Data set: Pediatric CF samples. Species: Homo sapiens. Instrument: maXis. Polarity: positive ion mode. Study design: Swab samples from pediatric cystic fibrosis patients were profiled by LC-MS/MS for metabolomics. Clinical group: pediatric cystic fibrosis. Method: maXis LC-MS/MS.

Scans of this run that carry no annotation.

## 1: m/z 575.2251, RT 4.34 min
strong (>30%): 365.133 337.104
medium (5-30%): 366.138 338.107 261.106 233.077
weak (<5%): 569.308 541.247 519.309 518.721 480.972 472.531 459.041 458.042 438.988 432.717 420.148 406.709 405.007 374.949 367.136 339.114 332.108 309.161 293.084 284.162 271.137 271.080 263.173 263.123 262.116 250.162 244.098 173.069 149.058 136.034

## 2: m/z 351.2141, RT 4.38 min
strong (>30%): 351.213
medium (5-30%): 349.180 347.123 323.118 303.140 301.132 293.133 285.061 275.108 267.146 259.081 250.192 249.033 247.130 243.091 222.983 220.052 216.021 215.021 209.066 207.054 205.127 197.011 189.038 188.020 175.120 171.993 160.982 155.065 154.121 149.092 149.057 145.098 111.085 109.102 109.062

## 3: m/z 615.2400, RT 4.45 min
strong (>30%): 615.238
weak (<5%): 579.268 565.751 528.172 473.152 472.661 453.063 442.090 384.116 369.177 365.122 353.072 337.098 335.096 316.111 303.165 294.084 283.167 275.150 269.166 233.074 226.090 225.128 189.125 173.092 142.084 137.028 135.092 133.086 129.093 129.071 119.089 109.067 107.072 107.053 85.028

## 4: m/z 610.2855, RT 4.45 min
strong (>30%): 281.152
medium (5-30%): 575.965 541.257 366.153 365.131 347.161 338.103 337.111 336.867 331.169 323.167 319.166 317.152 312.114 306.146 305.154 305.124 299.155 295.145 293.174 282.156 281.229 281.210 267.159 250.079 239.104 211.076 197.055 189.094 187.110 173.078 169.055 165.086 145.054 133.047 115.041

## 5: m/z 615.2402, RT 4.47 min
strong (>30%): 615.242
medium (5-30%): 613.224 570.003 507.279 483.204 464.254 453.086 437.259 419.059 389.083 365.139 355.201 343.129 339.097 338.106 337.108 337.077 318.846 316.990 311.137 305.153 304.988 303.121 301.044 292.195 273.155 271.061 268.156 226.103 218.769 195.126 177.110 154.091 143.086 129.072 124.083

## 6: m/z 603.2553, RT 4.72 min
strong (>30%): 365.135
medium (5-30%): 366.138 261.110
weak (<5%): 367.142 262.111 243.098

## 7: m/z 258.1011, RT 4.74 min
strong (>30%): 163.075 105.034
medium (5-30%): 197.007 163.111 161.062 106.037
weak (<5%): 241.114 239.015 237.049 234.029 233.063 225.145 215.013 209.063 199.049 191.054 185.070 183.112 180.064 179.003 177.162 177.138 174.072 173.070 167.994 164.083 159.092 151.024 145.024 137.092 135.079 125.098 121.103 106.064 105.092 77.042

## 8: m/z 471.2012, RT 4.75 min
strong (>30%): 261.108 233.078
medium (5-30%): 390.170 329.039 310.153 309.145 267.097 262.110 235.077 234.082 210.052 187.076 183.078 164.923 147.033
weak (<5%): 469.059 391.093 389.091 379.191 333.099 294.125 267.134 262.077 233.116 231.135 229.077 221.076 220.872 197.071 193.100 179.090 149.051 147.052 141.070 137.098 135.097

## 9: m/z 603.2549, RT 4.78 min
strong (>30%): 365.135
medium (5-30%): 367.140 366.139 261.108
weak (<5%): 600.313 262.110 243.101 163.076

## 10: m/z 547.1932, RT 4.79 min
strong (>30%): 337.104 308.101 307.100
medium (5-30%): 527.197 403.090 362.215 338.111 331.062 313.139 313.099 313.050 311.181 311.144 309.197 309.163 309.132 309.092 307.181 307.155 298.153 297.113 295.086 292.118 279.107 262.119 261.110 258.105 241.072 239.077 233.074 221.063 215.021 197.009 164.076 118.043 105.036

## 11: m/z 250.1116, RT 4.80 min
strong (>30%): 239.075 221.066 199.045 105.034
medium (5-30%): 241.078 240.075 237.061 222.068 204.056 203.055 201.042 200.046 181.035 163.073 163.023 135.049 133.036 117.038
weak (<5%): 236.085 223.070 215.019 213.134 203.125 193.088 183.030 175.038 173.065 165.027 164.075 151.025 146.013 145.015 136.052 133.102 106.041 81.037

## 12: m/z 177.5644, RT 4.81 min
strong (>30%): 105.033
medium (5-30%): 167.022 151.028 149.012 139.028 133.017 131.004 112.991
weak (<5%): 160.076 152.133 129.066 124.028 116.012 115.006 105.069 97.005

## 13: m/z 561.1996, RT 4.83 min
strong (>30%): 341.086 323.079 313.096 295.084 261.108 215.022
medium (5-30%): 417.119 342.089 325.196 324.082 323.179 323.132 321.164 314.117 314.096 277.073 262.109 216.021 197.012 178.999
weak (<5%): 442.071 344.066 335.057 331.698 326.202 322.067 321.197 321.122 303.141 298.082 275.065 237.043 180.068 163.059 160.991 159.113

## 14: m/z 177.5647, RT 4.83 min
strong (>30%): 105.033
medium (5-30%): 169.001 167.024 151.027 149.015 133.019 131.088 112.992 77.038
weak (<5%): 165.040 145.013 136.054 136.035 135.030 131.044 131.000 116.010 96.996

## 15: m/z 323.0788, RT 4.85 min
strong (>30%): 215.021
medium (5-30%): 272.977 264.984 247.019 229.038 215.068 209.036 202.013 200.061 199.042 198.017 197.010 189.042 182.977 181.084 179.000 161.994 160.989 149.060 144.055 105.034
weak (<5%): 303.177 282.122 265.148 257.225 254.155 243.093 241.077 204.134 203.025 191.087 158.103 147.012 146.011 135.105 135.077

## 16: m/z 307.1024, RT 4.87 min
strong (>30%): 239.075 201.041 200.045 199.044 181.032 105.035
medium (5-30%): 303.056 290.214 280.111 279.099 255.137 255.090 240.074 235.043 229.987 227.083 221.063 217.203 217.037 215.166 215.018 207.084 197.011 196.804 185.061 183.030 179.006 175.081 173.017 163.032 160.996 137.051 133.033 106.035 105.100 102.023

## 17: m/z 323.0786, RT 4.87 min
strong (>30%): 215.022 197.012 179.001
medium (5-30%): 267.209 255.068 246.919 242.121 236.003 233.038 216.027 210.897 209.070 207.057 203.018 202.015 199.039 191.017 186.135 184.004 173.054 167.021 161.989 161.092 160.988 120.077 109.005 100.995 97.993 85.963
weak (<5%): 304.960 295.091 225.115 203.057 201.934 163.115 133.101

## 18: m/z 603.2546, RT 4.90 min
strong (>30%): 365.135 261.109
medium (5-30%): 366.138
weak (<5%): 367.143 365.201 313.096 262.112 163.077

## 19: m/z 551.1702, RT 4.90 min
strong (>30%): 331.060 313.094 295.083 215.022
medium (5-30%): 516.194 515.197 399.110 337.101 333.055 332.064 314.096 313.051 309.097 296.089 277.074 262.108 261.114 255.054 233.038 216.024 197.012 178.998 160.990
weak (<5%): 418.126 356.068 315.050 313.142 311.146 310.101 309.220 278.077 235.130 219.029 217.020 209.071 182.066

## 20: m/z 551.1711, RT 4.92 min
strong (>30%): 331.059 313.097 295.087 215.022
medium (5-30%): 515.188 417.127 399.118 357.098 337.095 333.058 332.058 315.102 315.049 314.097 313.044 311.141 297.092 296.093 277.072 262.109 261.109 255.055 237.042 233.034 216.027 210.075 205.005 197.009 178.998 173.126 163.078 160.987 105.035
weak (<5%): 256.999 197.080 113.058

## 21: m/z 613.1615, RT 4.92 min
strong (>30%): 393.051 375.041
medium (5-30%): 405.184 405.064 395.049 394.058 391.078 377.191 376.215 376.047 375.210 373.077 355.046 337.097 319.205 314.104 313.090 299.120 295.085 279.105 271.014 261.108 253.002 215.028 191.074 181.046 163.073 149.062
weak (<5%): 394.031 375.176 373.006 355.178 289.172 164.078 137.058 133.105

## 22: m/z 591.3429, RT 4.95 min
strong (>30%): 353.227 261.109
medium (5-30%): 372.226 371.226 355.222 354.228 336.207 335.216 271.139 262.112
weak (<5%): 387.211 387.134 373.221 369.189 355.094 353.153 351.211 351.176 350.113 337.203 337.102 317.204 310.071 304.168 298.177 288.975 272.140 266.169 253.130 231.111 185.131 171.100 163.099 163.075 125.096 117.071

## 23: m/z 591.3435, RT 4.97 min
strong (>30%): 353.228 261.110
medium (5-30%): 421.219 371.226 369.190 365.135 355.213 354.232 337.104 336.211 333.843 325.228 277.137 271.138 262.109 261.241 233.079 233.037 232.109 231.101 163.076 149.060 133.085 131.078
weak (<5%): 474.791 461.005 459.039 449.172 433.044 426.184 409.128 399.095 379.146 275.128 106.036 99.078

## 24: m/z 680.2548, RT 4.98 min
strong (>30%): 365.134 337.102
medium (5-30%): 366.139 353.228 338.105
weak (<5%): 546.240 427.909 387.197 371.225 370.191 369.189 368.223 354.230 342.374 339.106 337.187 295.224 281.160 243.089 238.138 211.146 177.090 149.068 129.073 123.081

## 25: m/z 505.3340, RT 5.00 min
strong (>30%): 505.335 261.110
medium (5-30%): 488.196 469.169 465.320 446.259 387.172 384.137 365.150 353.069 350.088 340.085 329.973 329.087 311.152 299.052 296.042 293.166 293.125 289.133 279.067 277.044 268.162 267.156 265.175 265.133 265.108 259.093 249.109 244.026 234.104 215.051 215.009 197.010 173.079 151.035

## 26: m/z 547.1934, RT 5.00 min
strong (>30%): 337.103
medium (5-30%): 338.106 261.111 233.076
weak (<5%): 504.378 493.862 443.498 407.433 398.038 376.254 352.010 344.152 339.108 337.240 337.058 315.097 309.181 309.126 307.155 307.106 300.834 268.150 264.163 262.110 255.038 249.110 249.043 234.078 221.148 219.098 191.072 187.150 175.143 164.079 143.104 123.041

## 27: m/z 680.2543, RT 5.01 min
strong (>30%): 365.134 337.103
medium (5-30%): 366.139 338.106
weak (<5%): 368.138 367.145 339.103 301.102 233.156

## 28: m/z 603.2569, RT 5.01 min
strong (>30%): 365.134
medium (5-30%): 366.134 261.108
weak (<5%): 585.819 573.294 572.949 560.548 466.958 368.103 367.144 364.176 361.015 353.270 337.102 334.915 311.233 306.111 297.166 296.168 293.163 293.062 291.108 290.838 290.150 289.140 262.117 260.098 259.138 259.092 256.160 243.100 168.093 151.069

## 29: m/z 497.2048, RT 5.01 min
strong (>30%): 261.109 259.093
medium (5-30%): 437.178 262.114 260.100
weak (<5%): 497.204 495.261 479.224 438.175 433.109 416.156 377.162 351.192 335.140 317.137 313.018 312.254 290.076 283.084 274.039 266.954 263.113 261.916 261.060 256.916 241.134 185.079 175.116 170.031 164.925 164.094 159.109 109.059 108.091 105.071 93.072

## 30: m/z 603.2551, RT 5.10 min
strong (>30%): 365.134
medium (5-30%): 367.138 366.137 261.109 259.093
weak (<5%): 542.223 517.988 506.893 445.508 424.995 423.327 416.889 367.179 365.047 362.177 355.053 342.993 337.153 337.100 321.167 297.117 293.176 273.011 265.142 262.114 260.094 238.059 217.122 209.003 195.182 189.091 182.033 171.012 159.050 147.099 95.084
